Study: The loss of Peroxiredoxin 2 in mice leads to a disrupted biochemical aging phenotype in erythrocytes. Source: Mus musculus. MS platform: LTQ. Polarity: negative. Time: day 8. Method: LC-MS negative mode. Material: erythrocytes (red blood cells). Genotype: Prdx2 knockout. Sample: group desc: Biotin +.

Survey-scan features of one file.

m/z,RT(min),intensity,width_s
620.6,5.86,1.9e4,33
652.8,5.86,1.4e4,6
838.4,5.86,1.3e4,8
350.6,5.87,8.7e4,2
648.6,5.87,4.3e4,29
349.7,5.87,2.5e4,2
862.2,5.87,1.8e4,21
179.1,5.88,2.0e4,46
860.1,5.88,1.3e4,17
834.5,5.88,2.7e4,13
634.7,5.88,1.5e4,11
524.8,5.89,1.4e4,2
560.6,5.89,1.4e4,39
718.6,5.90,1.8e4,31
402.7,5.90,1.3e4,6
135.1,5.91,2.0e4,46
311.3,5.91,1.2e5,2
788.4,5.91,2.7e4,8
164.2,5.91,2.0e4,53
846.5,5.92,1.4e4,6
473.5,5.93,1.7e4,3
869.6,5.93,1.4e4,5
789.5,5.93,3.3e4,32
404.4,5.93,2.7e4,34
407.6,5.93,1.3e4,10
173.0,5.94,7.4e4,34
858.2,5.94,2.8e4,8
475.0,5.94,1.6e4,2
506.3,5.94,1.4e4,6
873.6,5.95,6.5e4,38
346.4,5.95,6.3e4,38
559.5,5.96,3.0e4,35
861.5,5.96,1.5e4,3
846.2,5.96,1.4e4,6
347.4,5.98,2.3e4,36
856.4,5.98,3.2e4,5
885.1,5.98,2.9e4,8
857.5,5.99,2.9e4,4
517.5,6.00,2.3e4,38
790.5,6.00,2.1e4,38
339.4,6.00,1.6e4,3
480.4,6.00,7.8e4,2
541.8,6.00,4.0e4,2
367.4,6.00,3.0e4,3
570.0,6.00,2.2e4,2
447.5,6.00,2.0e4,38
859.2,6.00,1.9e4,21
844.2,6.00,1.9e4,15
556.3,6.01,2.3e4,3
555.6,6.01,1.9e4,3
541.2,6.02,1.4e4,4
836.4,6.02,1.3e4,10
506.4,6.04,1.4e4,4
885.5,6.05,7.0e4,7
330.7,6.05,1.5e4,11
759.5,6.05,3.5e4,39
717.5,6.06,2.7e4,35
862.0,6.06,1.8e4,10
883.4,6.06,1.5e4,2
261.3,6.07,1.5e4,2
186.1,6.08,4.6e4,49
870.1,6.08,2.6e4,24
345.4,6.09,2.4e5,38
406.6,6.09,2.3e4,29
804.6,6.09,1.3e4,11
396.7,6.10,1.9e4,3
124.1,6.10,4.9e4,41
860.2,6.10,1.5e4,5
184.1,6.12,3.5e4,62
871.2,6.12,1.6e4,25
884.0,6.13,5.2e4,19
762.5,6.14,2.2e4,10
761.7,6.14,1.8e4,12
716.5,6.14,1.4e4,15
165.1,6.14,4.3e4,53
185.2,6.14,3.3e4,65
805.1,6.14,1.8e4,11
172.4,6.16,2.9e4,35
791.5,6.16,1.6e4,17
105.9,6.17,2.1e4,2
874.6,6.17,4.7e4,39
166.2,6.18,1.8e4,50
848.3,6.18,1.5e4,10
465.3,6.19,1.2e5,2
526.8,6.19,3.0e4,3
649.7,6.19,1.9e4,29
330.6,6.19,1.5e4,4
782.4,6.22,3.2e4,4
861.5,6.22,2.4e4,9
847.3,6.22,1.4e4,3
820.2,6.23,1.9e4,7
243.1,6.24,1.3e4,4
808.0,6.25,1.6e4,10
409.4,6.26,1.4e5,3
832.6,6.26,6.8e4,39
857.6,6.26,2.9e4,3
764.5,6.26,2.7e4,6
854.3,6.27,7.5e4,3
106.3,6.27,5.0e4,2
794.1,6.27,1.7e4,7
159.1,6.30,3.5e4,33
145.0,6.30,1.5e5,8
161.1,6.33,1.9e4,48
254.4,6.34,3.1e5,8
253.4,6.34,1.0e5,8
122.5,6.34,3.6e4,4
228.9,6.35,2.9e4,6
163.2,6.35,1.9e4,54
215.2,6.35,1.4e4,8
258.9,6.35,1.5e4,9
252.5,6.36,1.7e4,8
106.4,6.36,1.4e4,8
213.2,6.37,9.8e5,8
199.2,6.37,1.8e4,8
190.3,6.40,5.0e4,6
158.3,6.43,3.8e4,3
122.4,6.61,1.9e4,4
122.3,6.83,2.2e4,4
102.3,6.94,1.6e4,2
146.1,6.94,1.6e4,2
